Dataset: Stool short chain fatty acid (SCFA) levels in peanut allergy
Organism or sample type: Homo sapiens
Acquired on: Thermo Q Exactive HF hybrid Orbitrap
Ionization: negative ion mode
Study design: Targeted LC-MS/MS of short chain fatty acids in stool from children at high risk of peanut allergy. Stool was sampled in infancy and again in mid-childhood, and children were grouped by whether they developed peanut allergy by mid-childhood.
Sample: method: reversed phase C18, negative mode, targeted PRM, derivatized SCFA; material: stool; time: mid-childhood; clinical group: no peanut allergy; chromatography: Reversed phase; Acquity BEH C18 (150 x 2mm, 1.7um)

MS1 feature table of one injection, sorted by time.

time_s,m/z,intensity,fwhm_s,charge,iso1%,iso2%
356,265.1057,2.0e4,4,-,-,-
357,294.8703,1.9e4,3,-,-,-
357,172.0714,1.7e4,3,-,-,-
357,187.0725,2.7e4,21,-,-,-
357,194.0758,2.2e4,11,-,-,-
357,295.1058,1.8e4,4,-,-,-
357,215.0779,1.6e4,2,-,-,-
358,205.0839,2.2e4,22,-,-,-
358,310.1163,1.8e4,3,-,-,-
358,187.0813,1.7e4,4,-,-,-
358,154.9273,2.0e4,5,-,-,-
358,325.1168,2.0e4,5,-,-,-
358,257.0894,2.0e4,5,-,-,-
358,172.0709,2.0e4,7,-,-,-
358,238.0580,1.9e4,5,-,-,-
358,230.0782,1.9e4,4,-,-,-
358,217.0921,1.8e4,3,-,-,-
358,228.0988,1.7e4,8,-,-,-
358,228.0625,1.7e4,3,-,-,-
359,251.9952,1.5e4,2,-,-,-
359,240.0999,1.8e4,4,-,-,-
359,211.0469,2.5e4,12,-,-,-
359,296.1001,2.2e4,6,-,-,-
359,209.1040,2.0e4,2,-,-,-
359,183.0404,1.9e4,2,-,-,-
359,305.0642,1.7e4,4,-,-,-
359,289.9369,1.7e4,3,-,-,-
359,202.1093,1.6e4,2,-,-,-
359,171.0767,1.6e4,2,-,-,-
360,294.0847,1.9e4,6,-,-,-
360,265.9107,1.8e4,4,-,-,-
360,187.9283,1.7e4,11,-,-,-
360,300.1216,3.5e4,12,-,-,-
360,163.0255,2.2e4,10,-,-,-
360,290.1009,2.2e4,7,-,-,-
360,261.0995,2.2e4,4,-,-,-
360,254.0793,2.1e4,3,-,-,-
360,340.1167,2.1e4,7,-,-,-
360,215.0338,2.0e4,6,-,-,-
360,275.1265,2.0e4,16,-,-,-
360,228.0523,2.0e4,2,-,-,-
360,265.0846,1.8e4,2,-,-,-
360,308.1268,1.8e4,4,-,-,-
360,199.0834,1.7e4,6,-,-,-
360,296.0904,1.7e4,2,-,-,-
360,327.1326,1.5e4,2,-,-,-
361,188.0673,2.1e4,13,-,-,-
361,258.1109,2.1e4,18,-,-,-
361,295.1059,2.1e4,11,-,-,-
361,178.0808,2.0e4,31,-,-,-
361,199.0468,1.7e4,6,-,-,-
361,332.1116,1.7e4,5,-,-,-
361,151.0140,1.5e4,1,-,-,-
361,247.9237,1.8e4,9,-,-,-
361,352.8539,3.5e4,115,-,-,-
361,255.8222,2.9e4,12,-,-,-
362,288.9367,2.0e4,38,-,-,-
362,216.9369,1.9e4,13,-,-,-
362,217.9616,1.6e4,9,-,-,-
362,206.0759,2.1e4,12,-,-,-
362,199.0388,1.7e4,4,-,-,-
362,196.0358,1.6e4,2,-,-,-
362,252.0892,2.4e4,5,-,-,-
362,161.0549,2.3e4,5,-,-,-
362,181.0514,2.2e4,6,-,-,-
362,326.1373,2.1e4,4,-,-,-
362,251.9953,1.9e4,3,-,-,-
362,229.0578,1.9e4,6,-,-,-
362,294.1211,1.8e4,13,-,-,-
362,296.1002,1.7e4,4,-,-,-
362,342.1322,1.6e4,2,-,-,-
362,314.1375,1.6e4,5,-,-,-
362,151.0140,1.6e4,2,-,-,-
362,378.9188,1.5e4,11,-,-,-
362,202.1094,1.5e4,2,-,-,-
362,303.0851,1.4e4,1,-,-,-
362,243.0736,1.4e4,3,-,-,-
362,277.0944,1.4e4,2,-,-,-
362,255.0736,2.3e4,20,-,-,-
362,209.1040,2.1e4,3,-,-,-
362,172.0717,2.1e4,9,-,-,-
362,192.0602,1.9e4,7,-,-,-
362,212.9825,1.9e4,10,-,-,-
362,230.0782,1.7e4,4,-,-,-
362,283.1056,1.7e4,9,-,-,-
362,323.1376,1.7e4,3,-,-,-
362,346.1271,1.5e4,2,-,-,-
362,232.1202,1.5e4,3,-,-,-
363,229.9369,1.4e4,2,-,-,-
363,249.1106,1.3e4,3,-,-,-
363,208.0625,1.6e4,4,-,-,-
363,248.8999,1.4e4,1,-,-,-
364,241.0578,1.5e4,2,-,-,-
364,210.0629,1.7e4,2,-,-,-
364,306.1211,1.6e4,3,-,-,-
364,297.1218,1.6e4,2,-,-,-
364,244.1204,1.5e4,4,-,-,-
364,328.9041,1.5e4,4,-,-,-
365,265.8900,1.4e4,3,-,-,-
365,160.8919,1.2e4,3,-,-,-
365,291.8839,1.2e4,3,-,-,-
365,194.0453,1.2e4,2,-,-,-
365,241.8920,2.3e4,46,-,-,-
365,277.0094,1.9e4,4,-,-,-
365,185.0675,1.5e4,5,-,-,-
365,266.8827,1.5e4,2,-,-,-
365,189.1319,1.7e4,3,-,-,-
365,171.9331,1.7e4,2,-,-,-
365,228.0624,1.5e4,5,-,-,-
365,216.8297,1.4e4,3,-,-,-
365,206.0931,1.4e4,2,-,-,-
365,191.9311,2.6e4,6,-,-,-
365,275.8798,2.1e4,38,-,-,-
365,232.9444,1.7e4,10,-,-,-
365,182.8994,1.4e4,4,-,-,-
366,162.0189,1.5e4,4,-,-,-
366,222.0783,2.2e4,4,-,-,-
366,151.0140,1.7e4,3,-,-,-
366,209.9350,1.5e4,3,-,-,-
367,300.9023,1.4e4,5,-,-,-
367,190.0141,1.3e4,4,-,-,-
367,289.9368,1.9e4,6,-,-,-
367,277.0944,1.6e4,3,-,-,-
367,152.0014,1.3e4,2,-,-,-
367,194.9881,1.2e4,2,-,-,-
368,154.9273,1.9e4,13,-,-,-
368,195.0671,1.6e4,4,-,-,-
368,199.0468,1.6e4,5,-,-,-
368,217.0920,1.6e4,5,-,-,-
368,238.0581,1.5e4,5,-,-,-
368,262.9118,2.1e4,54,-,-,-
368,226.9274,1.7e4,7,-,-,-
368,228.9634,1.5e4,3,-,-,-
368,296.1001,2.1e4,2,-,-,-
368,265.1057,2.0e4,5,-,-,-
368,313.1170,2.0e4,17,-,-,-
368,197.0827,1.9e4,3,-,-,-
368,236.1151,1.9e4,1,-,-,-
368,150.0300,1.8e4,3,-,-,-
368,266.1162,1.7e4,8,-,-,-
368,295.0951,1.5e4,2,-,-,-
368,159.9810,1.4e4,2,-,-,-
368,351.1327,1.4e4,3,-,-,-
368,174.0502,1.4e4,2,-,-,-
369,267.1102,2.1e4,11,-,-,-
369,332.1116,1.7e4,5,-,-,-
369,209.1040,1.8e4,6,-,-,-
369,172.0710,1.8e4,6,-,-,-
369,243.0736,1.8e4,4,-,-,-
369,251.0899,1.7e4,8,-,-,-
369,202.1095,1.7e4,3,-,-,-
369,187.0386,1.7e4,16,-,-,-
369,290.1010,1.6e4,1,-,-,-
369,186.0436,1.6e4,15,-,-,-
369,178.0251,1.5e4,4,-,-,-
369,199.0834,1.5e4,3,-,-,-
369,208.9341,3.0e4,40,-,-,-
369,192.0602,2.0e4,2,-,-,-
369,230.0782,1.6e4,2,-,-,-
369,277.0094,1.6e4,5,-,-,-
369,161.0555,1.8e4,6,-,-,-
370,251.9952,1.5e4,7,-,-,-
370,157.0246,1.3e4,3,-,-,-
370,235.9443,3.3e4,132,-,-,-
370,216.8299,1.4e4,2,-,-,-
370,210.0629,1.4e4,5,-,-,-
370,199.0388,1.9e4,9,-,-,-
370,175.0272,1.3e4,3,-,-,-
370,308.1001,1.9e4,3,-,-,-
370,267.0737,1.8e4,2,-,-,-
370,328.9040,1.5e4,3,-,-,-
371,330.0950,2.1e4,6,-,-,-
371,172.0720,1.9e4,2,-,-,-
371,197.0464,1.9e4,3,-,-,-
371,205.9660,1.6e4,5,-,-,-
371,195.0671,1.5e4,1,-,-,-
371,171.9331,1.5e4,4,-,-,-
371,252.0892,2.3e4,4,-,-,-
371,161.0553,2.0e4,8,-,-,-
371,296.0902,1.9e4,7,-,-,-
371,308.1268,1.8e4,5,-,-,-
371,314.1374,1.7e4,6,-,-,-
371,226.9273,1.8e4,8,-,-,-
371,228.9635,1.3e4,2,-,-,-
371,349.9377,1.3e4,1,-,-,-
372,247.9237,1.7e4,3,-,-,-
372,266.8828,1.6e4,2,-,-,-
372,320.0657,2.3e4,5,-,-,-
372,255.8221,1.9e4,2,-,-,-
372,159.9810,1.7e4,3,-,-,-
372,170.8701,1.6e4,1,-,-,-
373,191.9310,1.8e4,2,-,-,-
373,236.0675,2.1e4,7,-,-,-
373,163.0253,2.5e4,11,-,-,-
373,342.1322,2.3e4,9,-,-,-
373,362.1837,2.3e4,6,-,-,-
373,294.1211,2.3e4,6,-,-,-
373,228.0523,2.2e4,9,-,-,-
373,326.1011,2.2e4,8,-,-,-
373,194.0759,2.1e4,16,-,-,-
